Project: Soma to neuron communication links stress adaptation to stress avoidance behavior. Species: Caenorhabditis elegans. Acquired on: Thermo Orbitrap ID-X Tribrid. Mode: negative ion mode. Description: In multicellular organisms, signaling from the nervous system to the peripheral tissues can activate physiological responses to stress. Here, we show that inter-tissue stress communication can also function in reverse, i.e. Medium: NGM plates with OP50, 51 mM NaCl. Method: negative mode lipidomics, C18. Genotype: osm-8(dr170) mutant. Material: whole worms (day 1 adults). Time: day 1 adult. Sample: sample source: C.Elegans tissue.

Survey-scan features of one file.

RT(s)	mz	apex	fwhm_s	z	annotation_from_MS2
39	265.1479	9.1e5	7	-
39	314.0800	3.3e5	7	-
40	274.0390	7.4e5	5	1
42	353.0134	3.6e5	9	-
42	449.1733	3.1e5	6	-
45	303.0849	1.1e6	6	1
45	305.0229	8.2e5	6	-
45	338.1244	7.0e5	8	1	C16H20NO7-
45	387.0258	5.6e5	6	-
45	278.1033	5.6e5	8	1
46	351.2034	3.6e5	8	1
46	583.3598	2.8e5	5	-
48	297.1343	3.1e5	15	1
49	271.1913	4.3e5	8	1	C15H27O4-
49	279.1236	3.5e5	15	1	C15H19O5-
49	331.2124	2.7e5	9	-	C17H31O6-
51	299.0263	3.6e6	9	1
51	457.1613	7.6e5	8	1
51	300.0256	7.3e5	8	-
51	274.0389	4.5e5	8	-
51	274.1811	4.0e5	8	1
51	256.1916	3.0e5	11	-	C14H26NO3-
51	253.1444	2.9e5	27	1
51	263.1287	2.8e5	15	1	C15H19O4-
55	294.0693	3.6e5	8	-
55	311.0807	3.2e5	8	-
57	293.0701	2.4e6	9	1
58	358.9928	7.2e5	14	1
58	377.0033	5.8e5	12	1
58	309.1706	5.7e5	17	1	C17H25O5-
60	373.0448	2.2e6	14	-
60	374.0436	4.7e5	14	-
60	375.0417	3.8e5	12	1
61	277.1444	8.9e5	8	1	C16H21O4-
61	317.1393	4.4e5	8	-
64	434.2656	1.1e6	9	1
66	293.1755	2.1e6	11	1
66	374.2445	2.0e6	9	1
66	422.2309	3.1e5	6	-
66	437.2398	2.8e5	11	-
